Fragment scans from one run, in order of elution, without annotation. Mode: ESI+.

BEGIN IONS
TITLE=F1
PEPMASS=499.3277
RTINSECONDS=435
497.343 11
496.342 15
478.321 4
313.276 6
236.150 5
185.078 10
184.074 100
125.001 6
104.108 25
86.100 6
END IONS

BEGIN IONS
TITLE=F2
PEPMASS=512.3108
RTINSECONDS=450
401.293 31
339.293 22
313.275 22
311.063 20
239.237 100
170.155 88
END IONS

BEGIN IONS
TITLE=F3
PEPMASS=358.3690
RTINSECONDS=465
358.370 100
340.358 15
END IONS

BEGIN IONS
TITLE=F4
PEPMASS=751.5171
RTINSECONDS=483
751.520 100
339.285 2
313.281 3
291.230 3
247.201 3
END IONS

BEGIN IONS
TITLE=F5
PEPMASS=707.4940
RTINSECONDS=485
707.493 100
291.232 4
END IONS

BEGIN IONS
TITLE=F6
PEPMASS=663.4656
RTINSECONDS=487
663.467 100
622.034 4
291.226 2
247.209 3
184.073 3
END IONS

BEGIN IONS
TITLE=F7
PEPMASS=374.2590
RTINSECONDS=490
355.216 15
338.210 16
337.273 5
337.207 100
320.195 4
319.195 22
263.234 6
206.126 6
197.120 8
167.024 15
149.012 23
133.104 4
131.002 25
121.098 4
109.102 11
107.088 4
81.072 12
67.056 5
END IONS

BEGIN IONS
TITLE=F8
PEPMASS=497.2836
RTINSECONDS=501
497.281 100
495.573 39
494.569 73
442.218 7
441.222 24
313.273 4
184.074 22
104.109 7
END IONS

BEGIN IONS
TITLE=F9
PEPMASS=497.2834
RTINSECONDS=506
497.285 38
495.568 35
494.569 100
184.073 33
END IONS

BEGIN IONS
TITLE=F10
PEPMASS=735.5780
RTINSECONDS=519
735.574 5
380.287 13
379.284 64
185.075 5
184.074 100
END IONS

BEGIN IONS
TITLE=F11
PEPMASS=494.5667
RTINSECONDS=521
494.567 100
184.074 15
END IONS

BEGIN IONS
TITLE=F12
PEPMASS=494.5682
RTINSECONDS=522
494.568 100
492.543 3
184.074 15
END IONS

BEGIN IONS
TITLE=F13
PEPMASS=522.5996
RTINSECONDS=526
522.599 100
520.328 4
270.313 5
184.075 26
END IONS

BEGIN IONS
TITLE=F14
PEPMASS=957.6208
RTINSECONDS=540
617.506 11
616.504 35
615.499 86
599.488 6
598.497 12
597.490 35
574.501 7
339.287 12
338.278 23
337.274 100
336.265 10
335.259 80
283.287 11
282.281 24
263.242 9
262.227 9
261.221 38
243.212 7
END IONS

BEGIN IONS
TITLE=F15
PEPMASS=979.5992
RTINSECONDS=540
979.601 100
808.594 4
683.364 4
599.500 7
578.516 6
577.517 24
576.506 10
575.498 17
574.506 5
573.488 15
309.299 7
308.295 36
307.289 8
306.279 33
305.267 9
304.265 35
283.281 6
282.280 36
END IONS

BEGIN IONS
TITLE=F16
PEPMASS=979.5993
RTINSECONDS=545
979.599 100
601.526 4
600.512 5
599.505 5
578.523 10
577.522 19
576.505 5
575.503 15
574.494 4
573.488 11
309.301 6
308.296 30
307.281 6
306.280 18
305.270 4
304.265 20
283.284 6
282.279 12
END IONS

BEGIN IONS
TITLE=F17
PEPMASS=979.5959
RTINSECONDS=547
979.600 100
601.504 3
599.505 6
578.521 7
577.519 15
576.512 5
575.507 9
574.498 3
573.491 12
310.307 3
309.302 6
308.295 23
306.281 23
305.266 4
304.265 23
283.286 3
282.281 14
239.238 3
END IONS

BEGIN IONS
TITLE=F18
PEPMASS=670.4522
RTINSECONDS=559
670.458 100
667.390 7
575.503 8
505.354 5
END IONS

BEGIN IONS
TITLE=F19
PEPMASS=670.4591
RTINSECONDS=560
670.456 100
668.394 6
667.408 5
575.514 6
389.249 3
END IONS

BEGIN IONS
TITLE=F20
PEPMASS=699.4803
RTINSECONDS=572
699.479 100
697.479 3
604.535 5
603.539 9
601.525 7
601.486 4
599.508 5
577.507 3
339.294 3
END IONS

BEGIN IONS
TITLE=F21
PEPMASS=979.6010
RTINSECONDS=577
979.599 100
699.354 4
600.508 5
599.504 7
578.526 5
577.520 16
576.511 5
575.504 14
574.495 4
573.489 14
402.241 3
309.299 6
308.294 24
307.285 5
306.281 22
305.270 5
304.264 18
282.281 16
END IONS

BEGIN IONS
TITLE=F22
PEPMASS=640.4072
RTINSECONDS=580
640.409 100
638.565 5
637.350 6
617.400 10
600.429 11
599.428 11
END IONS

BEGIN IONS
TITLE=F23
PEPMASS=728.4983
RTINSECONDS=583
728.499 100
631.572 2
306.275 3
186.120 3
184.074 16
END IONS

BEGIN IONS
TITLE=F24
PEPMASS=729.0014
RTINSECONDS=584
728.999 100
727.472 8
505.334 3
184.073 21
END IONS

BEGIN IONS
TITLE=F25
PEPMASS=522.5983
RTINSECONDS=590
522.599 100
520.572 3
519.569 1
381.330 2
270.316 1
184.076 2
END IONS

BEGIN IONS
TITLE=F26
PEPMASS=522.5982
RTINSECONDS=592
522.598 100
520.580 2
381.328 1
270.313 2
184.073 5
END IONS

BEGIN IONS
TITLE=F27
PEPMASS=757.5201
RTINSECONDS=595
757.518 35
185.077 4
184.074 100
END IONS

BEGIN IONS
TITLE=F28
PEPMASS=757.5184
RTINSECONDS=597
757.518 31
185.078 5
184.074 100
END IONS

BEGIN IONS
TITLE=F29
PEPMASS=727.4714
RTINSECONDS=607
727.472 100
705.477 3
704.965 2
704.471 4
547.464 3
338.273 2
337.275 13
285.244 11
87.046 4
END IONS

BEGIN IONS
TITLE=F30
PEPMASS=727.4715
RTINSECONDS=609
727.474 100
705.458 2
704.968 6
704.468 6
533.345 2
184.075 3
87.044 2
END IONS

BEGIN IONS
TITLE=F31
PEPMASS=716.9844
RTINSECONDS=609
599.503 7
577.524 12
576.503 6
575.502 23
554.521 9
537.509 13
536.505 32
475.291 7
313.277 9
309.298 9
308.297 37
307.285 11
306.279 41
305.265 21
304.265 100
282.282 13
117.093 8
87.044 7
END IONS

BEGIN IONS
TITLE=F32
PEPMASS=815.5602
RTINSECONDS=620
815.562 100
813.650 2
813.604 3
813.517 3
812.611 4
505.340 2
447.298 3
389.252 2
186.126 2
185.078 3
184.074 44
END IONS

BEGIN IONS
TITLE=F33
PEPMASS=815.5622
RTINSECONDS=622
815.561 100
813.627 5
812.609 3
185.077 4
184.074 53
END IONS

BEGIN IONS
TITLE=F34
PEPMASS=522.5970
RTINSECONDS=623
522.598 100
520.584 3
381.337 1
282.314 1
270.317 3
184.076 1
END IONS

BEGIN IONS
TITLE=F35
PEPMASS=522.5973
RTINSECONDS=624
522.597 100
520.586 4
270.315 2
184.075 2
85.103 1
END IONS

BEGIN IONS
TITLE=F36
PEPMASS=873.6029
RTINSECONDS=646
873.603 100
679.457 3
615.490 4
575.498 5
277.214 3
157.103 3
END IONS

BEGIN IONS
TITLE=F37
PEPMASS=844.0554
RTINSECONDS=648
844.059 100
821.062 2
707.470 2
533.340 2
475.297 3
184.075 30
END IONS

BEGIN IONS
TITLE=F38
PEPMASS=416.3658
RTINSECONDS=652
416.366 24
191.107 16
177.090 5
152.080 13
151.076 100
150.068 20
END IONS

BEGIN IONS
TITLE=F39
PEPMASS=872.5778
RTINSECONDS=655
872.573 100
870.602 3
870.100 3
823.558 3
765.507 2
707.471 2
649.409 3
615.495 3
601.520 3
591.366 3
589.475 4
577.514 2
533.328 4
475.282 3
417.248 4
203.129 2
157.120 3
87.045 3
END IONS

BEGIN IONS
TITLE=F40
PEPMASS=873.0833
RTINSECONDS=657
873.079 100
870.593 2
765.498 2
649.412 4
615.502 6
601.516 2
600.515 2
599.507 3
595.471 2
591.374 5
589.479 4
575.506 3
533.331 4
475.289 3
337.162 3
277.220 3
99.078 2
87.045 2
END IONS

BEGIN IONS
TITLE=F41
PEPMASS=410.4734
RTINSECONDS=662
410.474 100
408.420 19
200.201 2
186.224 1
156.140 5
END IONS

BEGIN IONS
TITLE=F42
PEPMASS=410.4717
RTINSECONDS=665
410.473 100
408.417 1
275.274 2
242.284 1
186.223 2
177.160 2
161.098 3
135.118 2
107.085 2
END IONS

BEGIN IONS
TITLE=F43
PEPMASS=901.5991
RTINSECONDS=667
901.598 100
899.128 4
881.595 3
765.495 3
707.460 4
649.406 2
601.520 2
591.370 3
534.341 2
533.330 2
177.120 2
175.132 2
99.081 2
END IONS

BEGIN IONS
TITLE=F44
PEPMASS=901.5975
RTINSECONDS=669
901.596 100
899.631 3
899.126 2
824.536 2
765.486 3
707.461 3
649.419 3
417.249 4
87.045 4
END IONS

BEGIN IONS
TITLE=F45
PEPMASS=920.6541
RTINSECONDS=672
853.604 31
795.552 40
737.503 56
680.470 40
679.458 58
621.424 100
599.505 39
563.381 46
505.333 54
447.295 60
389.254 65
235.160 33
206.139 36
186.124 61
175.133 47
157.116 47
117.091 79
115.074 41
END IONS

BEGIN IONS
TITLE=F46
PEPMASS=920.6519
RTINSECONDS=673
854.595 41
795.542 71
765.500 47
737.511 49
680.470 40
679.458 83
622.423 43
621.418 71
563.384 77
505.331 51
447.293 63
389.253 63
186.122 90
175.134 100
157.120 59
157.105 55
115.077 42
99.081 81
END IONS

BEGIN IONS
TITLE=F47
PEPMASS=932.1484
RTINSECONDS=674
932.144 100
930.617 36
737.500 2
621.424 3
601.512 4
600.493 4
599.506 16
339.160 2
338.173 3
337.170 10
273.184 2
157.103 2
END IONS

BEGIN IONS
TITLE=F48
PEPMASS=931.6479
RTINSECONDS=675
931.637 100
928.623 2
737.483 2
621.420 3
604.551 2
601.517 4
600.505 10
599.504 22
533.328 3
475.289 4
339.166 5
338.170 4
337.168 17
87.042 2
END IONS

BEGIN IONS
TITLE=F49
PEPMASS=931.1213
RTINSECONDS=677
931.121 100
929.141 3
928.643 2
823.544 3
766.510 2
765.485 4
707.457 2
649.427 3
603.530 2
600.506 6
599.507 11
591.379 2
417.246 3
339.163 4
338.168 2
337.169 9
157.119 2
87.046 3
END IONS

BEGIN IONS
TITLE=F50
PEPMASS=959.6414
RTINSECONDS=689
959.640 100
911.634 2
796.547 2
707.453 3
650.420 2
649.409 3
621.420 4
533.327 4
417.246 2
159.136 2
157.105 2
117.090 4
99.080 2
END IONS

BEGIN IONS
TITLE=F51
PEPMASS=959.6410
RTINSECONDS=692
959.639 100
475.293 3
175.133 4
87.045 6
END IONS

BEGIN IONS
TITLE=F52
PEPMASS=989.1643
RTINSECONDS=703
989.165 100
986.681 5
588.710 3
533.335 3
345.234 3
END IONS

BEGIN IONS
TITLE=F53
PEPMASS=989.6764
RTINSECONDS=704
989.675 100
591.367 3
115.076 4
END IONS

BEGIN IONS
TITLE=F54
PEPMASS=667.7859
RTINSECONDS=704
667.788 100
665.532 5
END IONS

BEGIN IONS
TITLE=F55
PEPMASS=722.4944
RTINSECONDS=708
686.440 27
685.436 100
665.464 6
664.459 31
663.455 61
609.399 5
608.396 32
607.392 83
553.337 6
552.334 27
551.329 79
496.271 18
495.267 54
439.205 8
END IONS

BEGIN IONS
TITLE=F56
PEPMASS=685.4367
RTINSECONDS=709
685.437 100
END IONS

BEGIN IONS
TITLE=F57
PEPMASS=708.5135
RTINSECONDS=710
665.463 11
664.460 42
663.455 88
609.399 9
608.395 39
607.392 100
553.341 6
552.334 36
551.331 93
496.273 18
495.268 62
439.206 9
END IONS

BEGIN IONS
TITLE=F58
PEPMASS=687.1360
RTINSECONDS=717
687.137 100
685.438 46
END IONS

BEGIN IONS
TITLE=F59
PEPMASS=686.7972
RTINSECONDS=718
686.799 100
683.441 7
END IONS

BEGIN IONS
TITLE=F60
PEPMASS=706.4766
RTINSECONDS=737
706.817 83
706.635 5
706.481 100
706.149 94
705.801 34
705.470 20
END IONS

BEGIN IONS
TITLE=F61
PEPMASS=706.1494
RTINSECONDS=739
706.486 100
706.146 95
706.060 5
705.801 12
705.461 21
END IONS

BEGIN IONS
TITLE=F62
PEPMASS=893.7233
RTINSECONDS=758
893.721 100
891.700 3
637.479 3
613.477 4
319.223 8
END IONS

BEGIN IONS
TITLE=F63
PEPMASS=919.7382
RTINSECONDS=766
919.734 100
917.720 10
639.497 7
637.476 5
319.231 5
END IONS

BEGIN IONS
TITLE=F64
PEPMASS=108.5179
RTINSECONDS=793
106.015 73
102.958 54
101.946 56
97.011 100
88.004 52
57.938 77
END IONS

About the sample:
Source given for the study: food metagenome
Instrument: maXis
Setting: food
Method: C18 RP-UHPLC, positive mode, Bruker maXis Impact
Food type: Rice_brown_cooked_fat_not_added_in_cooking
Extract: ethanol
Material: mixed brown rice
Title: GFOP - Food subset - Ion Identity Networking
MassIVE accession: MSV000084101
